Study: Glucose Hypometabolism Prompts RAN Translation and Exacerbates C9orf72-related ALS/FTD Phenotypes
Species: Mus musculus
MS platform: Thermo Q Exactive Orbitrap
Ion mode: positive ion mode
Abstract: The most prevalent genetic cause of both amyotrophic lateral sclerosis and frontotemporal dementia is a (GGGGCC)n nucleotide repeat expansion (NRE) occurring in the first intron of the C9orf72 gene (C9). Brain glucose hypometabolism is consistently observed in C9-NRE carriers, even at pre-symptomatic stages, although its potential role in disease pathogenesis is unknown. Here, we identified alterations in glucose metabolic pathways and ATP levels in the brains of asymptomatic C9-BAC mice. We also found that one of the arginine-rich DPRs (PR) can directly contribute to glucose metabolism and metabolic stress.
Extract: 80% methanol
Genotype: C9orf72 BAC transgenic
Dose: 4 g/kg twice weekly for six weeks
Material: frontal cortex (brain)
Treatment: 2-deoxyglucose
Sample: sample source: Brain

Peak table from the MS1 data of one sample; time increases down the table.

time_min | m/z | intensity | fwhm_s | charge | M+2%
9.39 | 177.087 | 1.1e5 | 9 | - | -
9.39 | 243.108 | 1.0e5 | 7 | - | -
9.39 | 260.171 | 1.0e5 | 17 | - | -
9.39 | 261.144 | 8.5e4 | 9 | - | -
9.39 | 163.053 | 6.5e4 | 34 | - | -
9.39 | 272.160 | 6.3e4 | 9 | - | -
9.39 | 159.076 | 4.8e4 | 24 | - | -
9.39 | 322.909 | 4.1e4 | 39 | - | -
9.39 | 131.118 | 4.1e4 | 40 | - | -
9.39 | 239.138 | 3.6e4 | 30 | - | -
9.39 | 307.095 | 3.0e4 | 6 | - | -
9.39 | 194.084 | 3.0e4 | 34 | - | -
9.41 | 233.149 | 2.6e5 | 9 | - | -
9.41 | 263.073 | 2.1e5 | 12 | - | -
9.41 | 329.128 | 1.3e5 | 9 | - | -
9.41 | 198.112 | 1.2e5 | 51 | - | -
9.41 | 214.090 | 1.0e5 | 54 | - | -
9.41 | 198.974 | 8.1e4 | 7 | - | -
9.41 | 172.116 | 7.7e4 | 42 | - | -
9.41 | 172.036 | 4.0e4 | 5 | - | -
9.41 | 400.243 | 3.8e4 | 40 | - | -
9.41 | 89.071 | 3.0e4 | 44 | - | -
9.41 | 216.160 | 3.0e4 | 45 | - | -
9.43 | 198.088 | 2.0e5 | 10 | - | -
9.43 | 198.043 | 1.3e5 | 10 | - | -
9.43 | 262.128 | 1.1e5 | 9 | - | -
9.43 | 186.123 | 8.0e4 | 47 | - | -
9.43 | 127.086 | 7.9e4 | 49 | - | -
9.43 | 276.191 | 6.5e4 | 9 | - | -
9.43 | 137.065 | 4.9e4 | 44 | - | -
9.43 | 72.054 | 4.2e4 | 7 | - | -
9.45 | 336.086 | 2.4e5 | 6 | - | -
9.45 | 203.138 | 1.7e5 | 10 | - | -
9.45 | 384.065 | 1.3e5 | 5 | - | -
9.45 | 155.010 | 1.0e5 | 6 | - | -
9.45 | 186.185 | 5.4e4 | 59 | - | -
9.47 | 361.086 | 7.4e4 | 7 | - | -
9.49 | 87.079 | 1.6e5 | 6 | - | -
9.49 | 329.157 | 1.2e5 | 5 | - | -
9.49 | 210.053 | 1.2e5 | 8 | - | -
9.49 | 176.040 | 9.1e4 | 6 | - | -
9.49 | 362.094 | 7.4e4 | 7 | - | -
9.51 | 296.065 | 4.9e5 | 8 | - | -
9.51 | 258.122 | 4.7e5 | 13 | - | -
9.51 | 411.160 | 4.2e5 | 10 | - | -
9.51 | 362.082 | 3.1e5 | 11 | - | -
9.51 | 356.077 | 1.6e5 | 11 | - | -
9.51 | 316.162 | 1.5e5 | 5 | - | -
9.51 | 786.161 | 9.7e4 | 7 | - | -
9.51 | 277.083 | 5.4e4 | 6 | - | -
9.51 | 235.024 | 4.7e4 | 6 | - | -
9.53 | 646.281 | 5.1e5 | 6 | 1 | -
9.53 | 132.089 | 4.9e5 | 29 | - | -
9.53 | 668.262 | 3.6e5 | 5 | - | -
9.53 | 241.129 | 3.2e5 | 11 | - | -
9.55 | 184.073 | 3.0e5 | 10 | - | -
9.55 | 249.155 | 2.8e5 | 7 | - | -
9.55 | 284.106 | 2.3e5 | 8 | - | -
9.57 | 132.101 | 5.3e5 | 14 | - | -
9.57 | 259.107 | 3.0e5 | 11 | - | -
9.57 | 120.055 | 4.9e4 | 56 | - | -
9.59 | 72.055 | 3.0e5 | 8 | - | -
9.59 | 132.055 | 2.9e5 | 10 | - | -
9.59 | 132.034 | 2.1e5 | 10 | - | -
9.59 | 132.043 | 2.0e5 | 23 | - | -
9.61 | 132.063 | 4.9e5 | 22 | - | -
9.61 | 271.070 | 2.4e5 | 17 | - | -
9.61 | 782.384 | 1.9e5 | 8 | - | -
9.61 | 177.074 | 1.6e5 | 12 | - | -
9.61 | 493.152 | 7.6e4 | 10 | - | -
9.63 | 115.050 | 4.1e5 | 23 | - | -
9.63 | 87.079 | 3.8e5 | 8 | - | -
9.63 | 918.489 | 1.4e5 | 8 | - | -
9.65 | 72.055 | 3.8e5 | 7 | - | -
9.65 | 432.171 | 9.1e4 | 6 | - | -
9.65 | 87.055 | 6.3e4 | 20 | - | -
9.67 | 547.266 | 5.1e5 | 12 | 1 | -
9.67 | 678.334 | 3.9e5 | 17 | - | -
9.67 | 798.411 | 1.8e5 | 7 | - | -
9.67 | 852.956 | 9.3e4 | 12 | - | -
9.69 | 170.032 | 5.1e5 | 16 | - | -
9.71 | 809.402 | 3.6e5 | 12 | 1 | -
9.71 | 263.122 | 1.8e5 | 11 | - | -
9.71 | 130.086 | 1.7e5 | 11 | - | -
9.71 | 230.044 | 1.7e5 | 13 | - | -
9.73 | 245.135 | 2.0e5 | 12 | - | -
9.73 | 253.060 | 5.2e4 | 8 | - | -
9.75 | 122.096 | 1.9e5 | 11 | - | -
9.75 | 126.127 | 1.5e5 | 28 | - | -
9.79 | 255.144 | 3.0e5 | 13 | - | -
9.79 | 138.022 | 2.5e5 | 7 | - | -
9.79 | 186.105 | 2.0e5 | 10 | - | -
9.79 | 115.063 | 1.9e5 | 23 | - | -
9.83 | 260.135 | 4.7e5 | 14 | - | -
9.83 | 91.052 | 1.0e5 | 13 | - | -
9.85 | 360.149 | 2.6e5 | 13 | - | -
9.85 | 112.050 | 2.0e5 | 7 | - | -
9.85 | 200.022 | 1.3e5 | 22 | - | -
9.85 | 163.071 | 1.1e5 | 5 | - | -
9.85 | 128.107 | 8.7e4 | 5 | - | -
9.87 | 102.055 | 4.5e5 | 15 | - | -
9.87 | 206.077 | 1.6e5 | 24 | - | -
9.87 | 389.344 | 1.3e5 | 8 | - | -
9.87 | 181.162 | 1.2e5 | 7 | - | -
9.89 | 132.038 | 1.9e5 | 10 | - | -
9.89 | 210.054 | 1.8e5 | 22 | - | -
9.89 | 176.040 | 1.6e5 | 13 | - | -
9.89 | 218.132 | 1.1e5 | 10 | - | -
9.89 | 117.102 | 8.5e4 | 16 | - | -
9.89 | 128.045 | 8.1e4 | 13 | - | -
9.89 | 109.076 | 4.8e4 | 18 | - | -
9.91 | 277.161 | 3.1e5 | 8 | - | -
9.91 | 74.060 | 2.8e5 | 24 | - | -
9.91 | 172.152 | 1.4e5 | 39 | - | -
9.91 | 115.095 | 1.3e5 | 34 | - | -
9.91 | 114.128 | 9.2e4 | 11 | - | -
9.91 | 83.062 | 4.3e4 | 11 | - | -
9.93 | 151.096 | 2.6e5 | 30 | - | -
9.93 | 132.119 | 1.7e5 | 11 | - | -
9.93 | 372.223 | 1.1e5 | 18 | - | -
9.93 | 285.082 | 9.8e4 | 6 | - | -
9.93 | 343.208 | 9.1e4 | 12 | - | -
9.93 | 105.110 | 8.3e4 | 10 | - | -
9.93 | 287.145 | 4.9e4 | 7 | - | -
9.95 | 132.107 | 1.9e5 | 7 | - | -
9.95 | 160.108 | 1.6e5 | 11 | - | -
9.95 | 168.123 | 1.4e5 | 27 | - | -
9.95 | 132.048 | 1.4e5 | 9 | - | -
9.95 | 172.169 | 7.6e4 | 17 | - | -
9.95 | 252.077 | 7.3e4 | 8 | - | -
9.97 | 133.061 | 2.5e5 | 10 | - | -
9.97 | 365.104 | 1.7e5 | 11 | - | -
9.97 | 164.029 | 1.6e5 | 10 | - | -
9.97 | 110.060 | 1.1e5 | 11 | - | -
9.97 | 182.031 | 9.6e4 | 17 | - | -
9.97 | 106.086 | 8.5e4 | 6 | - | -
9.97 | 130.061 | 7.8e4 | 7 | - | -
9.97 | 129.102 | 7.0e4 | 13 | - | -
9.97 | 88.087 | 3.8e4 | 9 | - | -
9.99 | 236.112 | 2.0e5 | 13 | - | -
9.99 | 166.086 | 1.1e5 | 17 | - | -
9.99 | 235.024 | 8.9e4 | 10 | - | -
9.99 | 147.089 | 6.9e4 | 6 | - | -
9.99 | 128.081 | 6.3e4 | 13 | - | -
10.01 | 119.089 | 9.0e4 | 17 | - | -
10.01 | 155.081 | 7.4e4 | 13 | - | -
10.01 | 120.080 | 7.0e4 | 10 | - | -
10.01 | 610.182 | 6.8e4 | 7 | - | -
10.01 | 124.076 | 6.3e4 | 10 | - | -
10.03 | 95.060 | 4.6e5 | 42 | - | -
10.03 | 105.042 | 4.4e5 | 24 | - | -
10.03 | 124.087 | 3.9e5 | 104 | - | -
10.03 | 194.117 | 1.9e5 | 29 | - | -
10.03 | 126.103 | 1.2e5 | 24 | - | -
10.03 | 169.079 | 7.9e4 | 18 | - | -
10.03 | 186.123 | 6.9e4 | 12 | - | -
10.03 | 193.143 | 5.5e4 | 16 | - | -
10.03 | 89.071 | 5.0e4 | 7 | - | -
10.05 | 245.106 | 1.9e5 | 17 | - | -
10.05 | 291.021 | 9.7e4 | 7 | - | -
10.05 | 176.091 | 9.1e4 | 11 | - | -
10.05 | 370.196 | 8.2e4 | 15 | - | -
10.05 | 186.185 | 7.9e4 | 13 | - | -
10.05 | 172.116 | 7.0e4 | 13 | - | -
10.05 | 179.063 | 6.5e4 | 17 | - | -
10.05 | 198.123 | 5.7e4 | 12 | - | -
10.05 | 245.074 | 5.5e4 | 7 | - | -
10.05 | 207.079 | 5.1e4 | 11 | - | -
10.05 | 213.123 | 4.3e4 | 18 | - | -
10.05 | 218.102 | 4.1e4 | 11 | - | -
10.07 | 110.027 | 3.1e5 | 10 | - | -
10.07 | 155.053 | 2.2e5 | 11 | - | -
10.07 | 269.039 | 2.2e5 | 10 | - | -
10.07 | 234.076 | 1.6e5 | 15 | - | -
10.07 | 227.086 | 1.4e5 | 11 | - | -
10.07 | 174.127 | 9.4e4 | 25 | - | -
10.07 | 103.086 | 8.1e4 | 17 | - | -
10.07 | 199.180 | 7.9e4 | 11 | - | -
10.07 | 279.118 | 7.6e4 | 9 | - | -
10.07 | 114.055 | 7.3e4 | 10 | - | -
10.07 | 173.020 | 7.2e4 | 5 | - | -
10.07 | 193.081 | 7.1e4 | 5 | - | -
10.07 | 180.044 | 5.7e4 | 6 | - | -
10.07 | 222.004 | 5.3e4 | 6 | - | -
10.09 | 146.980 | 3.8e5 | 17 | - | -
10.09 | 178.058 | 1.9e5 | 16 | - | -
10.09 | 157.074 | 1.3e5 | 20 | - | -
10.09 | 162.076 | 9.7e4 | 12 | - | -
10.09 | 259.092 | 8.7e4 | 6 | - | -
10.09 | 120.102 | 8.0e4 | 13 | - | -
10.09 | 268.103 | 7.5e4 | 6 | - | -
10.09 | 143.081 | 7.4e4 | 10 | - | -
10.09 | 167.081 | 7.2e4 | 16 | - | -
10.09 | 163.053 | 6.6e4 | 13 | - | -
10.09 | 175.107 | 6.0e4 | 11 | - | -
10.09 | 225.071 | 5.7e4 | 11 | - | -
10.09 | 72.081 | 5.3e4 | 19 | - | -
10.09 | 194.102 | 5.2e4 | 11 | - | -
10.09 | 151.086 | 5.2e4 | 9 | - | -
10.09 | 139.018 | 5.0e4 | 6 | - | -
10.09 | 223.058 | 4.8e4 | 12 | - | -
10.09 | 178.107 | 4.6e4 | 9 | - | -
10.09 | 120.055 | 3.3e4 | 10 | - | -
10.11 | 254.160 | 4.8e5 | 23 | 1 | -
10.11 | 184.096 | 3.8e5 | 22 | - | -
10.11 | 367.149 | 3.5e5 | 11 | 1 | -
10.11 | 128.018 | 2.7e5 | 4 | - | -
10.11 | 191.040 | 1.6e5 | 6 | - | -
10.11 | 169.985 | 1.4e5 | 6 | - | -
10.11 | 278.124 | 1.2e5 | 10 | - | -
10.11 | 322.106 | 1.1e5 | 11 | - | -
10.11 | 317.192 | 7.9e4 | 7 | - | -
10.11 | 138.091 | 5.3e4 | 13 | - | -
10.11 | 168.065 | 3.8e4 | 11 | - | -
10.13 | 185.032 | 1.8e5 | 7 | - | -
10.13 | 161.092 | 1.3e5 | 9 | - | -
10.13 | 278.145 | 9.0e4 | 4 | - | -
10.13 | 504.190 | 7.8e4 | 6 | - | -
10.13 | 225.053 | 7.2e4 | 5 | - | -
10.13 | 112.075 | 7.1e4 | 8 | - | -
10.13 | 151.047 | 6.6e4 | 7 | - | -
10.13 | 132.031 | 6.6e4 | 6 | - | -
10.13 | 308.090 | 6.3e4 | 15 | - | -
10.13 | 112.112 | 6.1e4 | 22 | - | -
10.13 | 235.912 | 5.9e4 | 11 | - | -
10.13 | 164.143 | 5.6e4 | 8 | - | -
10.13 | 261.119 | 5.0e4 | 5 | - | -
10.15 | 84.044 | 4.7e5 | 5 | - | -
10.15 | 345.077 | 2.5e5 | 12 | - | -
10.15 | 544.101 | 1.9e5 | 6 | - | -
10.15 | 246.180 | 1.0e5 | 13 | - | -
10.15 | 198.168 | 6.6e4 | 7 | - | -
10.15 | 267.076 | 6.5e4 | 11 | - | -
10.15 | 158.165 | 6.3e4 | 17 | - | -
10.15 | 156.138 | 5.9e4 | 10 | - | -
10.15 | 233.914 | 5.2e4 | 12 | - | -
10.15 | 361.181 | 4.9e4 | 6 | - | -
10.15 | 537.164 | 4.7e4 | 5 | - | -
10.17 | 110.071 | 3.0e5 | 22 | - | -
10.17 | 213.141 | 2.2e5 | 470 | - | -
10.17 | 205.104 | 2.0e5 | 4 | - | -
10.17 | 322.153 | 1.3e5 | 7 | - | -
10.17 | 177.100 | 9.7e4 | 8 | - | -
10.17 | 246.155 | 8.8e4 | 8 | - | -
10.17 | 794.127 | 7.8e4 | 8 | - | -
10.17 | 204.122 | 7.1e4 | 13 | - | -
10.17 | 294.072 | 7.0e4 | 15 | - | -
10.19 | 215.157 | 2.4e5 | 462 | - | -
10.19 | 190.118 | 1.8e5 | 8 | - | -
10.19 | 108.080 | 1.4e5 | 16 | - | -
10.19 | 241.227 | 1.3e5 | 19 | - | -
10.19 | 860.390 | 1.0e5 | 6 | - | -
10.19 | 136.112 | 8.7e4 | 7 | - | -
10.21 | 108.011 | 5.2e5 | 5 | - | -
10.21 | 358.163 | 2.0e5 | 12 | - | -
10.21 | 104.056 | 1.2e5 | 17 | - | -
10.21 | 97.076 | 7.5e4 | 30 | - | -
10.23 | 207.018 | 2.0e5 | 9 | - | -
10.23 | 87.041 | 1.7e5 | 9 | - | -
10.23 | 128.107 | 1.2e5 | 4 | - | -
10.23 | 918.217 | 9.8e4 | 7 | - | -
10.25 | 126.014 | 4.9e5 | 13 | - | -
10.25 | 74.096 | 4.2e5 | 24 | - | -
10.25 | 104.077 | 2.7e5 | 20 | - | -
10.25 | 668.188 | 2.5e5 | 9 | - | -
10.25 | 104.062 | 2.3e5 | 13 | - | -
10.25 | 106.077 | 2.0e5 | 19 | - | -
10.25 | 793.202 | 2.0e5 | 11 | - | -
10.25 | 260.134 | 6.2e4 | 8 | - | -
10.25 | 418.159 | 6.1e4 | 7 | - | -
10.27 | 215.069 | 2.4e5 | 9 | - | -
10.27 | 80.049 | 2.4e5 | 21 | - | -
10.27 | 247.096 | 2.0e5 | 15 | - | -
10.27 | 126.011 | 2.0e5 | 9 | - | -
10.27 | 419.086 | 1.4e5 | 12 | - | -
10.27 | 274.086 | 1.2e5 | 11 | - | -
10.27 | 230.044 | 1.1e5 | 9 | - | -
10.27 | 132.056 | 1.1e5 | 9 | - | -
10.29 | 315.157 | 5.0e5 | 37 | - | -
10.29 | 897.162 | 3.8e5 | 11 | - | -
10.29 | 131.047 | 3.3e5 | 13 | - | -
10.29 | 246.021 | 2.7e5 | 18 | - | -
10.29 | 82.065 | 1.9e5 | 15 | - | -
10.29 | 252.034 | 1.8e5 | 9 | - | -
10.29 | 149.037 | 1.7e5 | 14 | - | -
10.29 | 250.139 | 1.5e5 | 14 | - | -
10.29 | 773.074 | 1.4e5 | 25 | - | -
10.29 | 899.158 | 1.3e5 | 6 | - | -
10.29 | 502.163 | 7.0e4 | 5 | - | -
10.31 | 145.097 | 4.0e5 | 19 | - | -
10.31 | 854.155 | 2.2e5 | 8 | - | -
10.31 | 625.182 | 2.2e5 | 11 | - | -
10.31 | 189.030 | 2.1e5 | 20 | - | -
10.31 | 80.964 | 1.8e5 | 9 | - | -
10.31 | 273.018 | 1.2e5 | 11 | - | -
10.31 | 84.042 | 3.5e4 | 14 | - | -
10.33 | 729.142 | 4.9e5 | 9 | 1 | 29
10.33 | 147.065 | 4.1e5 | 15 | - | -
10.33 | 354.099 | 4.0e5 | 9 | - | -
10.33 | 147.058 | 2.4e5 | 12 | - | -
10.33 | 751.092 | 2.0e5 | 9 | - | -
10.33 | 147.096 | 1.7e5 | 8 | - | -
10.33 | 147.090 | 1.7e5 | 15 | - | -
10.33 | 643.105 | 1.5e5 | 7 | - | -
10.33 | 273.094 | 1.4e5 | 8 | - | -
10.33 | 130.061 | 1.3e5 | 13 | - | -
10.33 | 525.118 | 5.7e4 | 12 | - | -
10.33 | 856.151 | 4.5e4 | 7 | - | -
10.35 | 398.032 | 2.9e5 | 14 | - | -
10.35 | 520.086 | 2.0e5 | 7 | - | -
10.35 | 144.045 | 1.5e5 | 8 | - | -
10.35 | 979.170 | 1.4e5 | 7 | - | -
10.35 | 104.086 | 1.4e5 | 5 | - | -
10.35 | 163.977 | 1.2e5 | 11 | - | -
10.35 | 395.072 | 1.1e5 | 6 | - | -
10.35 | 898.164 | 1.1e5 | 11 | - | -
10.35 | 147.049 | 8.0e4 | 11 | - | -
10.35 | 85.048 | 4.9e4 | 15 | - | -
10.37 | 105.077 | 4.5e5 | 19 | - | -
10.37 | 130.055 | 4.1e5 | 14 | - | -
10.37 | 129.073 | 3.3e5 | 20 | - | -
10.37 | 159.157 | 1.5e5 | 36 | - | -
10.37 | 104.043 | 1.4e5 | 9 | - | -
10.37 | 876.107 | 1.3e5 | 7 | - | -
10.37 | 126.001 | 1.2e5 | 14 | - | -
10.37 | 130.057 | 1.2e5 | 13 | - | -
10.37 | 144.048 | 1.0e5 | 9 | - | -
10.37 | 130.022 | 9.4e4 | 9 | - | -
10.37 | 104.102 | 9.4e4 | 4 | - | -
10.37 | 211.074 | 6.0e4 | 7 | - | -
10.37 | 203.113 | 4.0e4 | 11 | - | -
10.39 | 268.084 | 2.7e5 | 12 | - | -
10.39 | 523.046 | 2.4e5 | 20 | - | -
10.39 | 126.031 | 2.3e5 | 17 | - | -
10.39 | 168.048 | 1.7e5 | 13 | - | -
10.39 | 186.054 | 1.3e5 | 12 | - | -
10.39 | 290.134 | 1.2e5 | 11 | - | -
10.39 | 519.094 | 9.7e4 | 9 | - | -
10.39 | 145.052 | 8.5e4 | 13 | - | -
10.41 | 170.096 | 1.2e5 | 34 | - | -
10.41 | 166.086 | 1.2e5 | 32 | - | -
10.41 | 258.063 | 8.1e4 | 7 | - | -
10.41 | 367.149 | 3.3e4 | 7 | - | -
10.43 | 95.060 | 4.7e5 | 446 | - | -
10.43 | 164.128 | 3.7e5 | 22 | - | -
10.43 | 146.980 | 3.0e5 | 7 | - | -
10.43 | 126.054 | 2.6e5 | 5 | - | -
10.43 | 176.091 | 2.5e5 | 23 | - | -
10.43 | 330.009 | 8.4e4 | 9 | - | -
10.43 | 685.155 | 8.0e4 | 4 | - | -
10.43 | 173.092 | 7.5e4 | 16 | - | -
10.43 | 200.022 | 7.2e4 | 24 | - | -
10.45 | 132.071 | 2.6e5 | 11 | - | -
10.45 | 276.166 | 2.0e5 | 18 | - | -
10.45 | 413.175 | 1.4e5 | 7 | - | -
10.45 | 456.181 | 8.7e4 | 8 | - | -
10.45 | 348.069 | 6.4e4 | 14 | - | -
10.47 | 104.107 | 4.6e5 | 37 | - | -
10.47 | 168.043 | 2.0e5 | 13 | - | -
10.47 | 207.018 | 1.6e5 | 13 | - | -
10.47 | 810.130 | 1.1e5 | 16 | 1 | -
10.47 | 666.128 | 9.9e4 | 7 | - | -
10.47 | 132.083 | 9.7e4 | 27 | - | -
10.47 | 384.088 | 8.7e4 | 10 | - | -
10.47 | 87.046 | 5.1e4 | 17 | - | -
10.49 | 76.039 | 3.5e5 | 4 | - | -
10.49 | 165.051 | 2.1e5 | 59 | - | -
10.49 | 699.107 | 9.1e4 | 10 | - | -
10.49 | 209.017 | 8.7e4 | 14 | - | -
10.49 | 97.039 | 5.8e4 | 6 | - | -
10.49 | 180.044 | 5.2e4 | 7 | - | -
10.49 | 109.076 | 5.2e4 | 13 | - | -
10.49 | 201.015 | 4.2e4 | 10 | - | -
10.49 | 223.058 | 4.1e4 | 16 | - | -
10.51 | 332.094 | 1.7e5 | 11 | - | -
10.51 | 265.085 | 1.1e5 | 10 | - | -
10.51 | 504.191 | 9.1e4 | 18 | - | -
10.51 | 233.914 | 7.7e4 | 15 | - | -
10.51 | 124.075 | 7.5e4 | 18 | - | -
10.51 | 125.107 | 6.3e4 | 6 | - | -
10.51 | 204.122 | 4.8e4 | 14 | - | -
10.53 | 74.096 | 3.8e5 | 7 | - | -
10.53 | 207.124 | 1.3e5 | 35 | - | -
10.53 | 201.053 | 9.5e4 | 7 | - | -
10.53 | 152.070 | 8.9e4 | 37 | - | -
10.53 | 136.075 | 8.0e4 | 47 | - | -
10.53 | 223.092 | 5.3e4 | 8 | - | -
10.53 | 684.201 | 3.8e4 | 7 | - | -
10.53 | 236.134 | 3.7e4 | 16 | - | -
10.55 | 247.128 | 1.4e5 | 13 | - | -
10.55 | 189.087 | 1.1e5 | 10 | - | -
10.55 | 126.102 | 9.2e4 | 11 | - | -
10.55 | 258.075 | 8.2e4 | 7 | - | -
10.55 | 316.161 | 7.1e4 | 15 | - | -
10.55 | 914.143 | 6.3e4 | 6 | - | -
10.55 | 182.031 | 5.5e4 | 22 | - | -
10.55 | 486.280 | 4.6e4 | 12 | - | -
10.55 | 134.057 | 4.0e4 | 10 | - | -
10.55 | 596.075 | 3.9e4 | 8 | - | -
10.55 | 131.118 | 3.7e4 | 10 | - | -
